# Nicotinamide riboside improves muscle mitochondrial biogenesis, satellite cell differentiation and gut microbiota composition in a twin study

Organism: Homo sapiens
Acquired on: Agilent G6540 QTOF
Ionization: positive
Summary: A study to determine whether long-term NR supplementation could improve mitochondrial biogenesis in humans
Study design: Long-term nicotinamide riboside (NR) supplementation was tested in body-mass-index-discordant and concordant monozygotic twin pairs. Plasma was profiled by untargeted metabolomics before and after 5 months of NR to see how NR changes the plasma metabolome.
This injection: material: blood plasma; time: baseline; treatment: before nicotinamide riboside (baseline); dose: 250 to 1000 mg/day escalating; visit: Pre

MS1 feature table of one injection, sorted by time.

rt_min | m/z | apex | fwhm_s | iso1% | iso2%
2.01 | 540.249 | 1.0e3 | 4 | - | -
2.01 | 337.143 | 9.5e2 | 14 | - | -
2.01 | 546.255 | 6.9e2 | 8 | - | -
2.01 | 1025.559 | 6.1e2 | 3 | - | -
2.01 | 145.076 | 5.3e2 | 4 | - | -
2.01 | 644.489 | 4.5e2 | 9 | - | -
2.02 | 109.076 | 8.1e2 | 7 | - | -
2.03 | 806.569 | 5.3e2 | 9 | - | -
2.04 | 534.317 | 2.1e3 | 6 | 25 | -
2.04 | 287.170 | 8.5e2 | 4 | - | -
2.04 | 114.091 | 7.6e2 | 14 | - | -
2.04 | 322.284 | 7.4e2 | 21 | - | -
2.04 | 535.319 | 6.9e2 | 7 | - | -
2.04 | 290.285 | 5.7e2 | 16 | - | -
2.04 | 983.609 | 5.6e2 | 4 | 58 | -
2.04 | 128.070 | 5.2e2 | 5 | - | -
2.04 | 309.298 | 5.0e2 | 35 | - | -
2.04 | 169.133 | 4.5e2 | 15 | - | -
2.04 | 520.279 | 3.9e2 | 2 | - | -
2.05 | 239.149 | 1.1e3 | 17 | - | -
2.05 | 312.325 | 1.0e3 | 20 | - | -
2.05 | 237.233 | 6.2e2 | 3 | - | -
2.05 | 150.127 | 5.0e2 | 15 | - | -
2.05 | 645.498 | 4.2e2 | 6 | - | -
2.07 | 186.113 | 1.1e3 | 6 | - | -
2.07 | 180.102 | 9.6e2 | 4 | - | -
2.07 | 333.300 | 8.4e2 | 66 | - | -
2.07 | 372.274 | 6.4e2 | 12 | - | -
2.07 | 484.408 | 4.4e2 | 4 | - | -
2.07 | 131.163 | 4.1e2 | 2 | - | -
2.07 | 352.322 | 4.1e2 | 17 | - | -
2.08 | 541.452 | 6.4e2 | 17 | - | -
2.08 | 259.104 | 5.7e2 | 4 | - | -
2.08 | 149.045 | 5.4e2 | 8 | - | -
2.09 | 378.177 | 1.4e3 | 5 | 34 | -
2.09 | 301.138 | 7.7e2 | 4 | - | -
2.09 | 242.222 | 7.3e2 | 14 | - | -
2.09 | 112.050 | 7.0e2 | 3 | - | -
2.09 | 136.075 | 6.1e2 | 4 | - | -
2.09 | 347.316 | 5.1e2 | 29 | - | -
2.09 | 84.044 | 4.1e2 | 5 | - | -
2.10 | 147.076 | 8.2e2 | 4 | - | -
2.10 | 351.329 | 7.5e2 | 17 | - | -
2.10 | 129.066 | 7.3e2 | 4 | - | -
2.10 | 323.170 | 6.3e2 | 4 | - | -
2.10 | 376.162 | 5.8e2 | 2 | - | -
2.11 | 224.127 | 5.6e2 | 9 | - | -
2.11 | 181.169 | 4.4e2 | 18 | - | -
2.12 | 126.066 | 2.1e3 | 3 | - | -
2.12 | 247.108 | 1.1e3 | 7 | - | -
2.12 | 193.141 | 6.2e2 | 18 | - | -
2.12 | 363.313 | 5.6e2 | 10 | - | -
2.12 | 311.175 | 4.8e2 | 7 | - | -
2.13 | 151.096 | 2.2e3 | 98 | - | -
2.13 | 274.165 | 1.2e3 | 4 | - | -
2.13 | 468.309 | 7.7e2 | 3 | - | -
2.13 | 283.175 | 6.0e2 | 7 | - | -
2.13 | 349.250 | 5.8e2 | 4 | - | -
2.13 | 672.524 | 5.3e2 | 9 | - | -
2.13 | 244.263 | 4.1e2 | 15 | - | -
2.14 | 105.954 | 1.7e3 | 20 | - | -
2.14 | 300.155 | 9.1e2 | 4 | - | -
2.14 | 656.312 | 5.3e2 | 5 | - | -
2.14 | 136.051 | 5.0e2 | 22 | - | -
2.14 | 675.673 | 4.0e2 | 8 | - | -
2.15 | 516.249 | 1.2e3 | 4 | - | -
2.15 | 174.124 | 9.7e2 | 5 | - | -
2.15 | 146.117 | 4.4e2 | 4 | - | -
2.15 | 472.373 | 4.2e2 | 5 | - | -
2.16 | 955.577 | 1.5e3 | 3 | 49 | 27
2.16 | 522.258 | 1.3e3 | 9 | 38 | -
2.16 | 428.383 | 7.4e2 | 26 | - | -
2.16 | 977.560 | 6.7e2 | 4 | 78 | 43
2.16 | 166.073 | 6.6e2 | 4 | - | -
2.16 | 567.180 | 5.7e2 | 4 | - | -
2.16 | 337.274 | 4.3e2 | 5 | - | -
2.16 | 710.204 | 4.0e2 | 11 | - | -
2.16 | 645.498 | 3.9e2 | 4 | - | -
2.17 | 357.686 | 1.1e3 | 4 | - | -
2.17 | 557.441 | 6.9e2 | 8 | - | -
2.17 | 208.133 | 5.0e2 | 11 | - | -
2.17 | 222.111 | 4.8e2 | 9 | - | -
2.18 | 697.339 | 1.6e3 | 5 | 50 | -
2.18 | 498.403 | 5.7e2 | 15 | - | -
2.18 | 572.456 | 5.0e2 | 10 | - | -
2.18 | 119.089 | 4.5e2 | 34 | - | -
2.18 | 577.212 | 4.4e2 | 3 | - | -
2.18 | 665.463 | 4.3e2 | 10 | - | -
2.19 | 245.187 | 1.2e3 | 7 | - | -
2.19 | 210.159 | 6.4e2 | 18 | - | -
2.19 | 256.174 | 4.9e2 | 4 | - | -
2.19 | 115.086 | 4.6e2 | 16 | - | -
2.19 | 325.200 | 3.9e2 | 4 | - | -
2.20 | 223.218 | 6.5e2 | 6 | - | -
2.20 | 156.113 | 6.3e2 | 9 | - | -
2.20 | 131.162 | 5.6e2 | 20 | - | -
2.20 | 234.095 | 5.0e2 | 17 | - | -
2.20 | 492.249 | 4.5e2 | 4 | - | -
2.20 | 453.351 | 4.1e2 | 6 | - | -
2.20 | 398.375 | 4.0e2 | 4 | - | -
2.21 | 243.288 | 9.7e2 | 7 | - | -
2.21 | 168.123 | 9.4e2 | 24 | - | -
2.21 | 243.210 | 5.6e2 | 5 | - | -
2.21 | 144.102 | 5.4e2 | 9 | - | -
2.22 | 498.259 | 1.2e3 | 5 | - | -
2.22 | 230.141 | 1.2e3 | 4 | - | -
2.22 | 154.098 | 1.0e3 | 4 | - | -
2.22 | 184.062 | 6.3e2 | 4 | - | -
2.22 | 318.182 | 4.3e2 | 4 | - | -
2.22 | 364.310 | 4.1e2 | 7 | - | -
2.22 | 153.103 | 4.0e2 | 7 | - | -
2.23 | 359.125 | 7.5e2 | 20 | - | -
2.23 | 60.080 | 5.4e2 | 4 | - | -
2.23 | 515.412 | 4.3e2 | 7 | - | -
2.25 | 271.093 | 1.4e3 | 5 | - | -
2.25 | 377.324 | 9.0e2 | 6 | - | -
2.26 | 452.277 | 1.1e3 | 4 | 32 | -
2.26 | 90.091 | 1.1e3 | 6 | - | -
2.26 | 257.224 | 7.3e2 | 9 | - | -
2.26 | 658.354 | 6.5e2 | 5 | - | -
2.26 | 472.373 | 5.0e2 | 14 | - | -
2.26 | 193.143 | 5.0e2 | 7 | - | -
2.26 | 234.098 | 4.5e2 | 5 | - | -
2.26 | 288.227 | 4.3e2 | 11 | - | -
2.27 | 139.123 | 1.6e3 | 26 | - | -
2.27 | 474.260 | 5.2e2 | 4 | - | -
2.27 | 85.028 | 4.9e2 | 3 | - | -
2.27 | 289.293 | 4.6e2 | 9 | - | -
2.27 | 408.330 | 4.1e2 | 14 | - | -
2.28 | 680.339 | 1.3e3 | 6 | - | -
2.28 | 304.055 | 9.3e2 | 5 | - | -
2.28 | 710.208 | 5.1e2 | 13 | - | -
2.29 | 266.223 | 6.8e2 | 10 | - | -
2.29 | 111.091 | 5.6e2 | 13 | - | -
2.29 | 256.263 | 5.4e2 | 5 | - | -
2.29 | 396.356 | 4.9e2 | 9 | - | -
2.30 | 308.295 | 1.7e3 | 108 | - | -
2.30 | 378.325 | 7.5e2 | 24 | - | -
2.30 | 322.287 | 6.3e2 | 21 | - | -
2.30 | 213.142 | 5.4e2 | 7 | - | -
2.30 | 688.520 | 5.1e2 | 60 | - | -
2.30 | 214.182 | 4.8e2 | 20 | - | -
2.30 | 147.983 | 4.6e2 | 31 | - | -
2.31 | 428.337 | 8.2e2 | 44 | - | -
2.31 | 381.340 | 5.0e2 | 10 | - | -
2.32 | 299.139 | 8.3e2 | 6 | - | -
2.32 | 150.126 | 5.1e2 | 4 | - | -
2.32 | 157.169 | 4.6e2 | 13 | - | -
2.32 | 346.132 | 4.4e2 | 5 | - | -
2.32 | 198.158 | 4.1e2 | 10 | - | -
2.32 | 806.565 | 4.1e2 | 7 | - | -
2.32 | 334.305 | 3.8e2 | 20 | - | -
2.33 | 122.054 | 6.9e2 | 15 | - | -
2.33 | 90.935 | 6.1e2 | 8 | - | -
2.33 | 398.372 | 4.8e2 | 7 | - | -
2.34 | 116.082 | 8.8e2 | 4 | - | -
2.34 | 363.309 | 6.5e2 | 27 | - | -
2.34 | 282.132 | 5.4e2 | 2 | - | -
2.35 | 484.304 | 5.9e2 | 4 | - | -
2.35 | 127.087 | 5.3e2 | 5 | - | -
2.35 | 659.515 | 4.1e2 | 16 | - | -
2.35 | 429.338 | 3.9e2 | 9 | - | -
2.36 | 300.201 | 6.0e2 | 17 | - | -
2.36 | 386.119 | 4.3e2 | 6 | - | -
2.36 | 208.170 | 4.3e2 | 7 | - | -
2.38 | 521.272 | 9.9e2 | 4 | - | -
2.38 | 497.420 | 6.3e2 | 10 | - | -
2.38 | 227.212 | 5.1e2 | 12 | - | -
2.38 | 330.097 | 4.7e2 | 4 | - | -
2.39 | 256.173 | 7.1e2 | 3 | - | -
2.39 | 181.170 | 5.2e2 | 6 | - | -
2.39 | 675.674 | 4.4e2 | 12 | - | -
2.40 | 155.082 | 1.1e3 | 5 | - | -
2.40 | 317.150 | 9.7e2 | 4 | - | -
2.40 | 195.149 | 7.0e2 | 11 | - | -
2.40 | 109.076 | 6.9e2 | 10 | - | -
2.40 | 227.154 | 6.6e2 | 15 | - | -
2.40 | 528.430 | 4.1e2 | 12 | - | -
2.41 | 313.331 | 3.9e2 | 5 | - | -
2.42 | 226.180 | 8.1e2 | 9 | - | -
2.42 | 171.149 | 5.0e2 | 16 | - | -
2.42 | 115.086 | 4.5e2 | 6 | - | -
2.42 | 538.540 | 4.3e2 | 16 | - | -
2.42 | 214.182 | 3.9e2 | 6 | - | -
2.43 | 111.091 | 4.8e2 | 14 | - | -
2.43 | 679.519 | 3.9e2 | 4 | - | -
2.44 | 262.252 | 7.6e2 | 7 | - | -
2.44 | 364.309 | 5.6e2 | 9 | - | -
2.44 | 150.127 | 4.0e2 | 6 | - | -
2.45 | 336.315 | 1.0e3 | 30 | - | -
2.45 | 114.054 | 7.6e2 | 9 | - | -
2.45 | 170.126 | 5.6e2 | 7 | - | -
2.45 | 123.055 | 4.8e2 | 4 | - | -
2.46 | 146.117 | 1.6e3 | 4 | - | -
2.46 | 168.123 | 7.5e2 | 8 | - | -
2.46 | 257.225 | 4.4e2 | 5 | - | -
2.46 | 523.288 | 4.2e2 | 6 | - | -
2.46 | 185.164 | 4.0e2 | 16 | - | -
2.47 | 326.146 | 9.7e2 | 4 | - | -
2.47 | 702.535 | 7.1e2 | 16 | - | -
